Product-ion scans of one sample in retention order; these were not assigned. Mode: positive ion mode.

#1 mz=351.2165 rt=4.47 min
big peaks (over 25%)	351.2164
mid-size peaks (5 to 25%)	349.1937 349.1471 343.1544 337.1714 335.1499 331.2200 293.1815 287.1640 277.1719 257.0672 251.1727 206.1572 203.1706 193.1308 191.0730 191.0427 189.1576 173.0988 162.0631 157.0779 153.0841 151.1168 128.0760 125.1002 111.0831 109.1010 107.0860

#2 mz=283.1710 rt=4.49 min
big peaks (over 25%)	265.1792 265.1389 263.1012 247.1736 246.0765 238.0386 237.1551 227.1939 199.0950 192.1861 175.1103 174.1399 152.0602 147.1118 147.0805 135.1163 133.0722 125.0868 120.0786 114.0902 107.0498 99.0401
mid-size peaks (5 to 25%)	225.1467 190.1361 177.1282 162.0986 160.0351 133.0561

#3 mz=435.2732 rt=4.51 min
big peaks (over 25%)	435.2745 433.2502
mid-size peaks (5 to 25%)	433.2155 417.1461 415.2364 401.1769 383.2447 377.2333 305.1184 293.1712 293.1235 291.1607 288.1597 287.0628 273.1739 269.1854 266.0988 259.1679 249.1044 237.0631 233.1783 227.1306 207.0955 170.1188 164.9873 157.0829 137.0292 97.1066

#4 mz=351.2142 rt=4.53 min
big peaks (over 25%)	351.2166
mid-size peaks (5 to 25%)	349.1974 331.1902 321.1088 308.8529 306.1830 273.1311 269.0287 266.1475 236.1232 234.1000 231.1768 227.0588 217.1441 203.1393 203.0230 199.0471 195.1049 176.1573 167.1441 165.0153 157.1215 150.0666 141.0916 130.0044 123.0804 118.0956 110.0555

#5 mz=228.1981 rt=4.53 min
big peaks (over 25%)	228.1975 211.1661 208.1020 204.9758 204.0309 198.0684 193.1610 186.9224 177.0618 175.1458 168.0407 152.1534 133.0973 130.0974 127.1160 125.1001 123.0782 121.0991 119.0911 114.0943 111.0800 110.1026 109.1037 105.0731 97.1006 95.0843 95.0466 85.0651

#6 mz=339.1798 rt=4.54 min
big peaks (over 25%)	337.2597 337.1097 319.2001 312.1072 303.2405 298.1021 294.1738 293.1779 292.2144 275.1675 274.1385 273.1870 263.2205 263.0881 260.1523 251.0905 238.2074 232.1734 226.1062 225.0928 209.1541 204.1503 179.0296 162.1391 159.1223 155.1061 125.0934 122.0647

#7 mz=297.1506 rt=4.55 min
big peaks (over 25%)	295.1955 295.1513 278.1203 258.1250 257.2454 257.1023 256.2414 251.1852 240.1003 113.0191 111.0882 107.0716 107.0497
mid-size peaks (5 to 25%)	275.0851 267.1020 260.1717 249.1580 235.2098 224.1920 197.0502 195.1384 163.0400 159.0722 137.1085 134.0644 133.1088 127.0779 108.0512

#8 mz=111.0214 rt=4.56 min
big peaks (over 25%)	100.0090 97.0265 91.0328 88.0237 79.0200
mid-size peaks (5 to 25%)	106.0178

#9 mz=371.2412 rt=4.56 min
big peaks (over 25%)	371.2383
mid-size peaks (5 to 25%)	369.2222 369.1448 368.0707 362.1573 355.2220 340.7402 340.1196 335.2556 299.0858 298.0782 296.1571 282.1007 271.1187 261.2230 260.1203 256.1044 245.1501 233.1905 225.1257 219.0959 213.1277 203.1252 201.1417 195.1134 192.1115 165.0844 115.0786

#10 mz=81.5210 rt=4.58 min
big peaks (over 25%)	79.0165
mid-size peaks (5 to 25%)	79.3370

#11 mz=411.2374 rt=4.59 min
big peaks (over 25%)	409.2455 372.1560 367.7043 357.6870 357.2542 354.8696 317.6731 298.2638 273.1674 261.1871 257.2268 249.1550 245.0691 227.0589 226.1452 225.1228 223.1295 202.0601 195.0356 155.9749 155.0021 147.0877 127.1048 125.0957 109.0640 101.0967 96.0954 81.0694

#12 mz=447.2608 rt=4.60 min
big peaks (over 25%)	447.2608 445.2569 445.2520 349.6697 333.2141 331.1212 309.1781 279.1333 272.1425 259.1542 254.1397 239.1260 238.0783 231.1327 227.1285 225.1285 225.0360 211.1678 209.1166 204.1389 195.0798 189.1109 175.1101 171.0993 162.0984 133.0608 125.0978 81.0389

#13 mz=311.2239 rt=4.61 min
big peaks (over 25%)	300.0880 293.1762 275.1984 274.1812 264.1673 247.1639 247.1201 242.0437 239.2343 233.0840 211.1649 209.1137 209.0504 191.1361 189.1273 181.0778 178.1412 177.0565 173.1117 167.1029 165.0869 157.0978 153.0581 149.0976 128.0151 121.1012 99.0816 85.0651

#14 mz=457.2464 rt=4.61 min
big peaks (over 25%)	455.2619 441.2176 439.2401 403.7639 401.1966 397.1885 377.2099 320.1393 316.0998 301.1818 295.2328 259.1292 253.1065 252.9735 237.1487 237.1273 229.1357 210.1193 163.1288 153.0852 149.0589 134.1624 133.0812 131.0844 125.0990 101.0646 99.0400 89.0611

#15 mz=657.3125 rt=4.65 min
big peaks (over 25%)	657.3073
mid-size peaks (5 to 25%)	655.3632 655.2885 625.3073 593.2609 470.2318 439.1949 436.3319 436.2155 414.2174 414.1613 413.1786 404.1880 389.1973 367.1966 325.1333 300.1638 203.0776 201.1161 159.1173 141.0916 99.0420 95.0893
small peaks (up to 5%)	410.8209 257.1883 217.1206 173.0803 155.1036

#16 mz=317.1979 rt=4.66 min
big peaks (over 25%)	315.1594 301.1646 300.1928 299.1963 293.1370 282.1908 281.1821 279.1899 264.2385 263.1978 253.0654 243.1473 237.1733 234.1335 217.0972 203.1222 171.1407 167.1466 153.1268 149.0616 147.1334 147.0768 135.1168 133.1088 129.0536 121.0290 111.0452 101.0597

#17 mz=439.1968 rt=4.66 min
big peaks (over 25%)	439.1949 188.1106
mid-size peaks (5 to 25%)	437.2495 437.2422 432.2425 421.2492 419.2500 395.1525 375.8043 358.0858 353.1505 350.7349 341.2435 325.1548 289.2045 260.1009 255.1370 251.0589 247.1827 231.0981 201.1585 185.1308 183.1728 170.1031 162.0655 151.1510 150.0958 141.0868

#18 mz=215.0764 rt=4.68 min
big peaks (over 25%)	215.0746
mid-size peaks (5 to 25%)	211.0290 206.0715 203.0218 201.0004 197.1646 196.9941 193.0503 185.0133 184.0951 182.2016 174.9890 173.0788 167.0009 160.0575 160.0046 155.0663 133.9366 131.9362 129.0529 125.0956 121.0662 116.0498 111.0788 111.0494 107.0818 93.0701

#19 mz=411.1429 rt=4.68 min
big peaks (over 25%)	411.1421
mid-size peaks (5 to 25%)	409.1765 393.2161 381.1860 376.2943 375.1755 373.2160 367.2079 363.2068 349.2008 309.1081 303.0982 279.2330 270.0446 267.1710 248.2006 245.1374 229.0362 227.1396 203.0399 177.0538 175.1127 173.0750 139.1151 139.0447 129.0529 123.0848 109.1033

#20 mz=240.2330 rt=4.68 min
big peaks (over 25%)	240.2330
mid-size peaks (5 to 25%)	223.1352 220.0836 209.0877 181.1608 151.0775 139.1151 109.0982 95.0854 95.0504
small peaks (up to 5%)	218.2363 198.9655 148.0570 138.0421 117.1286 110.1014

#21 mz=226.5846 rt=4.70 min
big peaks (over 25%)	215.0757
mid-size peaks (5 to 25%)	206.0694 203.0262 185.0104 166.9976
small peaks (up to 5%)	225.0776 224.0725 217.0647 216.0833 215.7911 214.9971 206.1608 184.9827 184.0761 177.0378 169.0533 166.0493 163.9890 158.0720 155.0712 142.0362 140.0108 134.0310 127.1091 125.0532 112.0351 111.1228 93.0720

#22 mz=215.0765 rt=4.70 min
big peaks (over 25%)	215.0769
mid-size peaks (5 to 25%)	209.0358 206.0682 203.0289 175.1179 175.0073 167.0007 156.9954 155.0316 133.0375 121.1077
small peaks (up to 5%)	189.7929 173.0775 107.0900

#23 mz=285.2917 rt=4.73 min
big peaks (over 25%)	285.2909 240.2329
mid-size peaks (5 to 25%)	277.1186 272.1352 268.1985 267.1645 241.2348 225.1762 225.0389 223.1649 221.1507 220.1102 219.0632 217.0794 209.1223 207.1211 203.1788 195.0798 189.1163 188.1296 183.1808 165.0075 128.1096 128.0893 123.1157 95.0892 86.0961
small peaks (up to 5%)	231.1524

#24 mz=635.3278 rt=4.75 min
big peaks (over 25%)	633.3612 630.3639 617.3140 545.2568 373.1864 345.1529 227.1260 217.1030 173.0814 155.0738
mid-size peaks (5 to 25%)	589.2878 473.2318 465.2262 447.2653 445.2452 443.1680 429.2933 382.2750 331.1757 283.0842 255.7891 245.1410 191.1032 189.0398 181.1047 171.0936 139.0753 124.0494

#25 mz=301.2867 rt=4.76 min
big peaks (over 25%)	301.2853 241.2349 240.2329
small peaks (up to 5%)	183.1730

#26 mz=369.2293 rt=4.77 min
big peaks (over 25%)	313.1638 263.1646 207.1001 177.1270 121.0641
mid-size peaks (5 to 25%)	367.2092 362.1533 360.1978 351.2494 351.1263 350.6641 339.2171 321.1693 273.1836 263.0880 212.1494 208.1794 208.1061 178.1315 177.1653 164.0814 163.0721 161.1025 149.0966 133.0901 129.0553 122.0712 87.0425

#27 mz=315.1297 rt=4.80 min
big peaks (over 25%)	315.1286 279.1949 279.0933 271.1872 251.1035 224.0785 185.0116 171.0986 163.0059 149.0651 125.0955 109.1031
mid-size peaks (5 to 25%)	295.2293 250.2112 247.0510 244.1163 215.1864 211.1533 207.1042 195.0353 173.0802 166.9992 166.1369 153.0950 133.1018 121.1077 121.0672 84.9604

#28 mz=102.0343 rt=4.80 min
big peaks (over 25%)	88.0223 79.0164
mid-size peaks (5 to 25%)	100.0308 97.0300

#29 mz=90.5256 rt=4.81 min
big peaks (over 25%)	88.0226 79.0169 77.9988
mid-size peaks (5 to 25%)	80.0137

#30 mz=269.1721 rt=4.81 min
big peaks (over 25%)	267.0961 265.0606 251.2007 251.1565 242.1086 235.0874 231.1554 227.0616 224.1321 224.1113 223.1289 217.1292 215.2535 196.1374 196.0483 171.1038 127.1114 110.0992 108.0374 101.0065 81.0711 76.0392
mid-size peaks (5 to 25%)	253.1791 253.1443 247.9873 211.0896 207.1325 161.0561

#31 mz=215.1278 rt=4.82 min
big peaks (over 25%)	215.1309 203.0965 198.1158 197.0835 194.0748 187.1236 179.9093 174.1317 172.0945 157.1101 153.0604 144.0858 139.1150 136.0686 125.0911 105.0546 101.9488 97.9635
mid-size peaks (5 to 25%)	207.9984 204.1700 196.1765 106.1119 106.0606

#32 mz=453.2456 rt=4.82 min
big peaks (over 25%)	453.2462 451.3054 451.2695 451.2454
mid-size peaks (5 to 25%)	451.1932 417.1537 416.3005 411.2119 376.2285 361.1652 335.1859 334.1482 295.2314 267.1514 262.0913 245.1310 215.1250 209.1078 197.1310 196.1151 183.0972 177.1104 151.0995 133.0076 125.0955 123.0428 99.0419 98.1053

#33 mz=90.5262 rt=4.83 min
big peaks (over 25%)	88.0219 88.0031 79.0170 78.9969

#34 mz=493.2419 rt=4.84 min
big peaks (over 25%)	493.2400 491.2989
mid-size peaks (5 to 25%)	489.4784 483.7054 478.7937 435.2017 384.7107 365.1209 348.2531 335.1969 335.1495 331.1465 321.2584 311.2005 309.1703 309.0486 285.1034 278.1765 259.1997 245.1436 233.1933 227.1216 208.7857 195.1187 165.0945 165.0536 153.0862 117.0984

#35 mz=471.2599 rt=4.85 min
big peaks (over 25%)	471.2542 469.2638 453.2495 381.1744 369.1364 357.1861 327.3403 304.1455 301.1645 287.1907 285.1505 283.1516 280.1816 227.1301 209.1154 195.1549 189.1081 181.1279 175.1101 164.1115 163.1110 161.0967 155.1047 145.1006 135.1000 129.0529 127.0374 111.0431

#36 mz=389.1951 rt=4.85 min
big peaks (over 25%)	389.1943
small peaks (up to 5%)	387.6644 372.6972 372.2310 370.2117 366.2247 360.1865 359.2127 355.1843 352.2311 346.1654 342.7119 329.0927 316.0999 312.1247 281.1086 251.1283 231.1102 206.0799 205.0806 186.1015 186.0838 175.0970 173.0777 149.0200 145.0167 97.1017 95.0873

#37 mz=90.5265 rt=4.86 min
big peaks (over 25%)	90.5264 88.5266 88.0230 87.5053 81.5233 79.0217

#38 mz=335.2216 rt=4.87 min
big peaks (over 25%)	335.2223 280.2284 105.0608
mid-size peaks (5 to 25%)	326.1353 316.2784 314.0968 304.0381 301.1439 299.1200 296.1260 295.1132 292.0170 277.0491 259.9918 257.1245 244.2191 241.1343 228.0645 197.0780 177.0909 175.1418 175.0838 167.1132 163.1136 127.0352 113.1291 109.0992 99.0480

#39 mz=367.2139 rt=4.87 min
big peaks (over 25%)	218.1281 217.1224 161.0600
mid-size peaks (5 to 25%)	365.2308 365.1868 365.1270 349.1303 343.1873 305.1704 295.2328 286.0721 261.1587 251.0495 221.1568 214.0494 210.1338 209.1483 202.0373 187.9823 186.0887 177.1262 173.0803 167.0746 165.1278 162.0630 150.0031 129.0497 111.0452

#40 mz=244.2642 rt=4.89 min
big peaks (over 25%)	244.2634
mid-size peaks (5 to 25%)	242.0220 224.1073 213.0663 212.0884 211.0752 207.1326 204.0905 203.1590 173.0697 166.1241 97.1026
small peaks (up to 5%)	234.1181 232.0853 229.1748 226.2377 223.1144 218.1275 205.0241 204.0706 199.0497 189.8780 176.0515 172.1207 162.0629 137.1246

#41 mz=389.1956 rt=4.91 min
big peaks (over 25%)	389.1927 387.2358
mid-size peaks (5 to 25%)	369.1312 367.1012 355.2742 350.1871 339.1620 326.8616 297.1749 209.1597 189.0699 173.0786 164.8338 155.0688
small peaks (up to 5%)	387.1493 373.1853 360.1827 354.9742 344.1060 286.0855 271.1906 240.0970 198.8701 160.0525 149.0248 142.0980 141.1294 129.0645

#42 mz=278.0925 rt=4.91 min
big peaks (over 25%)	278.0923 247.0443 173.0807
mid-size peaks (5 to 25%)	273.0685 258.0667 243.0852 231.1797 229.0420 214.0669 205.1096 203.0768 203.0191 185.0200 178.9630 178.0589 177.0379 167.1080 167.0025 156.0692 155.0719 149.1317 139.0776 127.9588 126.1283 121.0665 101.0605 95.0831 93.0739

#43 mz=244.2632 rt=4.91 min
big peaks (over 25%)	244.2622
mid-size peaks (5 to 25%)	231.1283 228.1366 227.9382 227.1817 226.2228 211.0261 208.1421 208.0847 201.0907 189.0890 166.9974 161.9642 155.1110 141.1625 135.0745 97.0967 95.0504
small peaks (up to 5%)	228.0795 212.2711 204.1133

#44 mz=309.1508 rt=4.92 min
big peaks (over 25%)	309.1490 307.1919 307.1448 304.2358 302.1289 291.2091 289.1401 269.1363 268.1120 251.1503 238.0568 235.0761 234.1273 229.0573 207.0794 203.1307 192.0972 176.0806 162.0656 161.1370 161.0688 150.0518 149.1366 137.0593 131.0024 123.1157 119.0513 91.0536

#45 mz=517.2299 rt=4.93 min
big peaks (over 25%)	517.2289 173.0808 155.0724
mid-size peaks (5 to 25%)	515.2843 345.1570 174.0889 111.0483
small peaks (up to 5%)	515.3334 507.5006 498.3334 490.3025 445.4796 424.1872 417.2029 390.1717 389.1830 383.1823 352.6684 296.2324 267.8027 240.1896 213.1122 207.1012 175.0768 172.1443 156.0842 133.1088 112.0837

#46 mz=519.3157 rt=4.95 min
big peaks (over 25%)	519.3161
mid-size peaks (5 to 25%)	517.3132 517.2827 517.2303 173.0816 155.0722
small peaks (up to 5%)	501.2855 451.2868 445.2444 429.2604 361.1883 345.1613 292.1838 261.1645 250.1769 228.1307 227.1458 217.1134 207.1012 177.0884 175.0839 174.0850 163.1060 125.0962 115.0765 111.0414 99.0421 89.0630

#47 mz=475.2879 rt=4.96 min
big peaks (over 25%)	475.2864
mid-size peaks (5 to 25%)	473.3040 457.2762 456.2639 412.9739 406.2353 385.8790 373.1202 354.6820 343.1396 332.1217 321.2551 316.1849 297.1923 289.1707 274.1221 247.0639 237.1095 229.1418 229.1208 184.0709 182.1024 181.9870 177.1122 171.1405 165.0870 143.0867 123.0782

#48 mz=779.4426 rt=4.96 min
big peaks (over 25%)	779.4421
mid-size peaks (5 to 25%)	777.4724 777.3788 776.4565 761.3676 755.8038 749.7047 729.4307 717.3549 684.3798 567.2218 545.2455 519.2563 447.2498 435.1618 395.1051 362.2065 318.1201 315.2267 303.1297 243.0698 230.1552 217.1073 213.1246 201.1219 197.1256 173.0779 99.0460

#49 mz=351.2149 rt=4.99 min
big peaks (over 25%)	351.2183 349.2316 349.1791 333.2762 330.1770 320.1396 316.1851 315.1879 287.0528 273.2135 253.1539 252.1324 231.0559 228.1068 226.2110 225.0631 201.1643 201.1135 193.9282 193.0865 184.0683 163.0807 155.1037 155.0839 125.1024 113.0974 107.0572 81.0730

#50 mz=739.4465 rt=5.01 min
big peaks (over 25%)	739.4428
mid-size peaks (5 to 25%)	737.3953 737.3198 737.2840 613.3571 606.2996 605.2024 558.2712 509.3411 491.2068 445.1987 443.1896 404.2966 385.2112 377.2028 373.1898 367.2010 366.2596 359.0888 324.0151 235.1307 205.1226 203.1452 177.1362 177.1097 177.0568 166.0603 108.0501

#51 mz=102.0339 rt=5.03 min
big peaks (over 25%)	100.0318 100.0050 97.0273 91.0290 88.0235 84.9550 79.0168
mid-size peaks (5 to 25%)	89.0255

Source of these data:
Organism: Homo sapiens
Acquired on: maXis
Study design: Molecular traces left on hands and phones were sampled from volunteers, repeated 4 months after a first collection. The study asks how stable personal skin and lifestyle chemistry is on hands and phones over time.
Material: phone surface swab
Extract: ethanol-water (1:1)
Method: maXis Impact, ESI positive
Time: 4 months after first collection (Time2)
Title: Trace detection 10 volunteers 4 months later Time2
